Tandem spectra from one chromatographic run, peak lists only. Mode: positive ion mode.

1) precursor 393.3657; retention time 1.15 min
mz[251.0779]=26.3
mz[267.0628]=56.5
mz[268.1348]=100.0
mz[269.0419]=50.8
mz[304.1064]=20.3
mz[331.1469]=30.5
mz[331.9900]=21.3
mz[335.1364]=48.5
mz[346.9137]=32.3
mz[348.1164]=22.3
mz[352.0767]=31.7
mz[356.8743]=23.6
mz[370.0529]=21.1
mz[372.2242]=33.0
mz[373.0214]=20.6
mz[373.9320]=28.0
mz[376.8662]=28.7
mz[377.3164]=33.1

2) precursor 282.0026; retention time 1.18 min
mz[101.0217]=11.1
mz[140.9795]=26.6
mz[149.1827]=16.3
mz[163.1760]=16.2
mz[178.0398]=14.5
mz[180.1147]=31.0
mz[181.0933]=28.1
mz[182.9592]=16.9
mz[234.0847]=14.3
mz[245.1090]=23.4
mz[247.1814]=77.7
mz[258.7634]=13.1
mz[262.1054]=15.3
mz[262.7438]=15.6
mz[263.1810]=100.0
mz[263.9525]=21.2
mz[264.1707]=31.9
mz[265.2275]=73.1

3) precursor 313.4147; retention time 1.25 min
mz[103.1254]=31.3
mz[109.0840]=56.2
mz[151.1089]=29.7
mz[155.9907]=36.3
mz[161.1807]=48.4
mz[171.9553]=42.0
mz[173.1474]=31.2
mz[213.0230]=37.2
mz[239.2051]=35.3
mz[255.0690]=28.2
mz[257.0850]=44.7
mz[268.1158]=27.4
mz[281.2343]=33.7
mz[294.2142]=29.4
mz[295.0442]=75.8
mz[295.2234]=43.9
mz[296.3353]=100.0
mz[297.3143]=47.5

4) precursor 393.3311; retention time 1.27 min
mz[171.0216]=12.9
mz[215.1384]=18.8
mz[251.0914]=30.4
mz[253.1647]=13.4
mz[267.0549]=13.2
mz[268.1237]=100.0
mz[269.1688]=61.5
mz[283.1501]=26.9
mz[307.0447]=18.8
mz[326.0218]=15.8
mz[335.1450]=22.2
mz[336.2859]=16.5
mz[362.9802]=17.5
mz[365.1645]=25.5
mz[370.1844]=13.9
mz[375.0655]=26.0
mz[376.1685]=16.6
mz[377.2093]=21.0

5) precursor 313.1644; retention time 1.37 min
mz[109.0957]=93.1
mz[159.0140]=57.4
mz[171.0797]=47.7
mz[174.0911]=44.7
mz[221.0990]=38.0
mz[227.1214]=34.3
mz[239.1571]=34.8
mz[243.2188]=33.1
mz[253.2452]=51.2
mz[257.2006]=59.5
mz[267.2016]=67.6
mz[275.2092]=42.5
mz[277.0221]=63.3
mz[292.9488]=59.1
mz[293.2696]=56.1
mz[295.0400]=100.0
mz[295.2106]=56.8
mz[299.9330]=34.9

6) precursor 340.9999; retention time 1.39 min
mz[163.0502]=13.7
mz[198.8965]=20.1
mz[209.1466]=15.3
mz[241.1456]=17.6
mz[257.1923]=14.6
mz[262.9283]=17.3
mz[265.1455]=50.3
mz[266.3004]=16.2
mz[270.2092]=15.5
mz[277.0069]=16.9
mz[281.8972]=24.8
mz[285.2778]=25.9
mz[297.1837]=16.8
mz[311.1971]=36.3
mz[321.2492]=22.8
mz[322.0990]=100.0
mz[323.1882]=24.0
mz[339.3977]=15.0

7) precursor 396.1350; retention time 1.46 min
mz[136.0718]=17.2
mz[271.1593]=9.9
mz[275.9995]=8.0
mz[280.0630]=20.9
mz[281.0707]=8.6
mz[293.2881]=9.7
mz[312.0772]=100.0
mz[313.0885]=23.8
mz[335.2170]=16.4
mz[363.2135]=9.9
mz[365.0955]=7.4
mz[376.3015]=26.3
mz[377.3820]=15.0
mz[378.0470]=34.2
mz[378.3157]=9.8
mz[379.0917]=17.7
mz[386.3589]=8.2
mz[388.6717]=9.7

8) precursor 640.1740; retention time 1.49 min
mz[196.0950]=67.1
mz[214.2456]=79.0
mz[281.0529]=60.6
mz[359.9729]=56.9
mz[383.8031]=49.3
mz[427.0434]=52.5
mz[480.9593]=54.2
mz[525.9418]=100.0
mz[532.0532]=60.8
mz[534.7091]=76.9
mz[565.1089]=62.3
mz[579.7720]=64.0
mz[586.0219]=67.1
mz[588.6536]=59.7
mz[594.2140]=61.6
mz[621.6226]=63.0
mz[622.5247]=63.0
mz[623.5374]=49.0

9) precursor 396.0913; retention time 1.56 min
mz[136.0721]=21.8
mz[269.1814]=19.0
mz[271.1732]=6.8
mz[276.0423]=14.4
mz[280.0956]=9.6
mz[294.0578]=8.3
mz[312.0997]=100.0
mz[313.1155]=11.6
mz[334.9870]=7.1
mz[337.1474]=10.7
mz[363.2454]=7.1
mz[364.3306]=8.8
mz[373.7937]=6.6
mz[376.3083]=11.2
mz[377.3814]=7.7
mz[378.1235]=27.1
mz[378.3632]=7.4
mz[379.2480]=9.7

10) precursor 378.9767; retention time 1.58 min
mz[157.1317]=85.9
mz[159.0633]=100.0
mz[171.1448]=54.5
mz[196.9827]=49.1
mz[238.9660]=52.1
mz[242.1469]=44.2
mz[249.1717]=52.2
mz[252.1198]=52.0
mz[253.1102]=89.7
mz[296.2404]=44.9
mz[305.0377]=48.2
mz[309.2117]=60.3
mz[332.0700]=44.3
mz[334.1777]=64.3
mz[359.0538]=42.7
mz[361.0581]=47.0
mz[365.4020]=60.8
mz[376.2315]=41.5

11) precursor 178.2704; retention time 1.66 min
mz[130.9896]=3.6
mz[149.9966]=14.9
mz[158.9511]=100.0
mz[159.8663]=11.8
mz[160.1039]=2.2

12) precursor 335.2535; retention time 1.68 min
mz[152.0531]=6.3
mz[197.9486]=9.4
mz[210.9513]=100.0
mz[211.9269]=18.8
mz[229.7774]=8.7
mz[230.1258]=7.2
mz[243.0258]=9.5
mz[250.0126]=5.5
mz[251.3030]=4.9
mz[266.1095]=5.1
mz[277.0064]=4.7
mz[278.0844]=6.5
mz[291.0846]=5.4
mz[315.1608]=10.5
mz[316.0053]=42.8
mz[317.0528]=54.8
mz[318.0402]=20.2
mz[330.0531]=4.3

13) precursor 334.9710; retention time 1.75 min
mz[163.0477]=5.5
mz[192.9835]=10.8
mz[209.9161]=13.9
mz[210.9726]=100.0
mz[211.9426]=21.3
mz[213.9204]=3.9
mz[229.9268]=9.0
mz[238.0146]=3.9
mz[250.9971]=4.2
mz[251.9033]=4.7
mz[277.0119]=6.0
mz[286.2036]=5.4
mz[314.9884]=27.5
mz[316.0275]=49.4
mz[317.0185]=73.5
mz[318.0331]=16.9
mz[324.3346]=6.1
mz[330.0331]=6.1

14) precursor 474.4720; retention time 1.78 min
mz[332.0554]=8.1
mz[333.2083]=14.8
mz[334.1031]=100.0
mz[335.0840]=86.7
mz[336.0911]=40.4
mz[337.0629]=7.7
mz[338.1650]=20.8
mz[387.9967]=7.6
mz[419.0432]=9.1
mz[428.0187]=8.5
mz[430.3932]=8.0
mz[430.8882]=8.5
mz[439.0970]=13.6
mz[440.0252]=8.4
mz[447.3658]=7.0
mz[453.8526]=6.3
mz[455.9429]=20.5
mz[457.1272]=5.6

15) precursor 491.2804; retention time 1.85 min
mz[334.1293]=91.6
mz[335.1840]=56.8
mz[338.0375]=72.2
mz[381.3450]=46.8
mz[390.1208]=53.5
mz[418.9677]=74.3
mz[421.0566]=46.3
mz[443.1482]=50.1
mz[446.9860]=80.9
mz[455.0304]=66.6
mz[460.1561]=80.2
mz[461.0250]=45.0
mz[467.4666]=60.8
mz[470.3200]=56.2
mz[473.2025]=100.0
mz[473.4085]=58.5
mz[473.9771]=48.6
mz[474.8584]=49.2

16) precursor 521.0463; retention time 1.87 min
mz[197.0220]=25.8
mz[206.1469]=33.5
mz[373.7118]=23.5
mz[399.1158]=22.4
mz[416.8030]=23.4
mz[423.9283]=18.2
mz[450.1929]=21.9
mz[450.4938]=23.9
mz[453.3969]=22.3
mz[453.9464]=20.2
mz[457.9754]=19.2
mz[463.1796]=31.6
mz[474.0087]=29.5
mz[477.0248]=17.3
mz[497.1083]=24.5
mz[502.0199]=100.0
mz[502.2406]=29.1
mz[503.8731]=34.3

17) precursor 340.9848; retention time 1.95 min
mz[123.0212]=6.2
mz[141.1469]=6.2
mz[165.1475]=9.2
mz[184.9283]=7.6
mz[217.8033]=9.3
mz[224.9905]=6.0
mz[255.0350]=9.3
mz[265.1089]=10.4
mz[281.1759]=9.8
mz[312.1469]=7.9
mz[313.7094]=10.5
mz[314.0686]=6.2
mz[318.9281]=5.9
mz[321.2581]=13.5
mz[322.0767]=100.0
mz[322.3782]=9.4
mz[323.1841]=21.4
mz[325.0829]=6.9

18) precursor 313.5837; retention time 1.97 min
mz[103.1001]=71.0
mz[123.1449]=51.7
mz[137.1306]=76.6
mz[154.0532]=41.8
mz[211.0630]=49.7
mz[220.0530]=50.4
mz[227.1350]=45.8
mz[239.1690]=89.6
mz[257.1353]=77.0
mz[261.2393]=42.1
mz[267.1310]=100.0
mz[268.9724]=40.5
mz[277.9593]=53.0
mz[279.0220]=54.5
mz[282.0939]=60.1
mz[287.0530]=46.1
mz[294.1046]=56.7
mz[303.6842]=58.1

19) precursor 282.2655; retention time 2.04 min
mz[135.1051]=20.4
mz[141.8998]=13.7
mz[153.0215]=12.8
mz[163.0551]=15.3
mz[180.0312]=13.5
mz[184.0791]=12.3
mz[191.2069]=16.2
mz[205.0696]=20.7
mz[245.2317]=34.8
mz[247.1785]=75.6
mz[248.2435]=18.8
mz[253.0531]=12.0
mz[255.0843]=10.7
mz[262.2465]=11.8
mz[262.9294]=13.9
mz[263.2286]=41.4
mz[265.1286]=100.0
mz[265.3106]=13.9

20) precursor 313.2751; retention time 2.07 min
mz[115.0843]=19.1
mz[160.0219]=22.1
mz[161.0242]=30.3
mz[211.1882]=21.2
mz[227.0450]=19.9
mz[229.0286]=24.3
mz[240.1852]=28.7
mz[253.1522]=19.4
mz[254.2892]=23.0
mz[267.0291]=45.6
mz[267.3000]=42.5
mz[268.0919]=21.9
mz[285.2979]=20.1
mz[293.0204]=30.9
mz[294.0294]=36.3
mz[295.1294]=100.0
mz[296.0654]=21.6
mz[296.7719]=25.6

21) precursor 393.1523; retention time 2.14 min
mz[148.9857]=36.4
mz[173.1631]=21.6
mz[199.1317]=28.9
mz[240.1015]=23.3
mz[251.1933]=42.8
mz[265.0710]=21.6
mz[267.0408]=31.2
mz[268.0916]=100.0
mz[269.1365]=51.9
mz[309.1249]=26.0
mz[323.1917]=27.2
mz[333.1397]=24.2
mz[335.1839]=23.8
mz[373.0763]=21.3
mz[373.7443]=36.9
mz[375.0493]=21.9
mz[376.3056]=43.5
mz[377.0939]=37.0

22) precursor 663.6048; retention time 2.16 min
mz[334.1523]=10.8
mz[398.9285]=7.3
mz[481.8655]=7.8
mz[495.3715]=13.1
mz[496.1680]=34.0
mz[549.8971]=9.3
mz[551.2537]=74.1
mz[552.3253]=27.8
mz[558.4313]=7.5
mz[568.9908]=13.2
mz[607.2781]=100.0
mz[607.4035]=16.5
mz[608.2622]=36.1
mz[616.6544]=7.5
mz[617.9280]=6.8
mz[626.7445]=9.7
mz[635.3082]=10.5
mz[644.9837]=13.1

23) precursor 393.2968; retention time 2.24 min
mz[148.9485]=16.2
mz[158.9877]=37.5
mz[251.1251]=36.9
mz[267.1495]=29.6
mz[268.1472]=100.0
mz[269.0788]=22.5
mz[309.2689]=19.5
mz[314.2144]=14.8
mz[323.2202]=16.9
mz[335.1884]=30.1
mz[352.0935]=33.1
mz[364.8658]=16.9
mz[365.9277]=16.4
mz[371.2818]=16.1
mz[371.8042]=18.4
mz[375.2571]=17.9
mz[376.1736]=55.1
mz[377.3016]=17.1

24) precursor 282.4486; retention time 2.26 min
mz[111.1514]=21.2
mz[135.1028]=48.8
mz[149.1911]=12.6
mz[149.9854]=13.2
mz[163.1184]=16.4
mz[177.1695]=13.9
mz[180.9280]=12.7
mz[195.1153]=13.5
mz[207.9680]=14.8
mz[221.0699]=12.7
mz[235.0530]=16.9
mz[237.1164]=12.0
mz[245.2064]=24.2
mz[247.1151]=86.3
mz[263.0478]=26.8
mz[264.2119]=24.6
mz[265.1783]=100.0
mz[266.2256]=18.8

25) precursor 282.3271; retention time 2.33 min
mz[123.0539]=11.2
mz[136.9352]=11.9
mz[142.1124]=10.4
mz[149.0920]=19.8
mz[163.1102]=19.7
mz[181.1263]=25.0
mz[189.0326]=15.0
mz[195.1661]=18.6
mz[205.1578]=14.3
mz[210.8971]=10.9
mz[223.1479]=16.6
mz[245.1667]=25.0
mz[247.1441]=57.2
mz[248.1154]=13.2
mz[263.1601]=37.2
mz[264.1759]=9.1
mz[265.1668]=100.0
mz[266.1468]=9.6

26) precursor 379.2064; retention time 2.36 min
mz[157.0810]=32.9
mz[159.0513]=45.9
mz[197.1222]=26.7
mz[199.1365]=40.1
mz[211.1560]=31.5
mz[237.1367]=25.1
mz[253.1027]=55.8
mz[254.1772]=32.0
mz[276.0996]=28.1
mz[279.2094]=33.1
mz[293.0813]=25.1
mz[309.2817]=58.1
mz[319.1111]=27.1
mz[333.8141]=35.6
mz[334.0800]=100.0
mz[343.1782]=27.1
mz[361.1650]=26.2
mz[362.1548]=63.2

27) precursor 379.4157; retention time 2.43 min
mz[123.1353]=15.2
mz[199.1121]=35.8
mz[231.0323]=23.6
mz[253.1555]=42.1
mz[280.9918]=26.8
mz[303.9282]=14.8
mz[309.2879]=22.9
mz[313.8950]=14.7
mz[333.0232]=23.4
mz[334.1019]=100.0
mz[338.9662]=18.5
mz[350.2507]=21.2
mz[352.9279]=14.4
mz[359.3078]=14.8
mz[360.9424]=26.3
mz[361.7058]=16.3
mz[363.2426]=29.2
mz[366.7832]=14.7

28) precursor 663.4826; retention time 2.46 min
mz[317.1159]=14.6
mz[334.0729]=15.6
mz[468.1468]=10.2
mz[495.3135]=53.1
mz[496.2053]=26.9
mz[550.0186]=11.6
mz[551.2617]=92.9
mz[552.1996]=55.2
mz[601.9431]=21.7
mz[604.1854]=17.6
mz[607.3115]=100.0
mz[608.3102]=61.4
mz[621.3292]=19.1
mz[626.8322]=10.8
mz[627.6382]=14.0
mz[643.9352]=16.0
mz[645.1768]=22.8
mz[646.0334]=15.8

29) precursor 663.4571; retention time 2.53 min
mz[334.0075]=11.4
mz[476.9808]=10.2
mz[495.2248]=18.2
mz[496.2346]=20.8
mz[545.9161]=13.0
mz[551.0516]=21.4
mz[551.3051]=63.8
mz[552.2519]=40.6
mz[599.8344]=11.6
mz[603.9807]=10.1
mz[607.2777]=100.0
mz[608.3250]=32.5
mz[615.0613]=10.0
mz[616.2027]=14.7
mz[643.8373]=11.0
mz[644.9168]=20.1
mz[645.3023]=10.7
mz[646.0362]=13.3

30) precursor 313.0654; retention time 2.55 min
mz[110.1156]=42.6
mz[138.0843]=50.8
mz[143.1780]=52.5
mz[149.9283]=58.0
mz[177.1490]=45.3
mz[197.0843]=49.6
mz[240.1034]=65.6
mz[252.9346]=66.0
mz[255.8345]=50.3
mz[257.0537]=40.9
mz[282.8969]=49.6
mz[285.1583]=63.8
mz[288.7782]=53.5
mz[294.9431]=100.0
mz[295.2271]=47.5
mz[295.9904]=41.9
mz[297.0399]=91.6
mz[311.1932]=42.7

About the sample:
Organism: Fungi
Acquired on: amaZon X
Preparation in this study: Crude extracts of fungal strains in pure culture analysed by UPLC-ESI-MS/MS on an amaZon X ion trap.
Material: crude extract of pure fungal culture
Method: UPLC-ESI-MS/MS, amaZon X
Setting: root endosphere isolate
Data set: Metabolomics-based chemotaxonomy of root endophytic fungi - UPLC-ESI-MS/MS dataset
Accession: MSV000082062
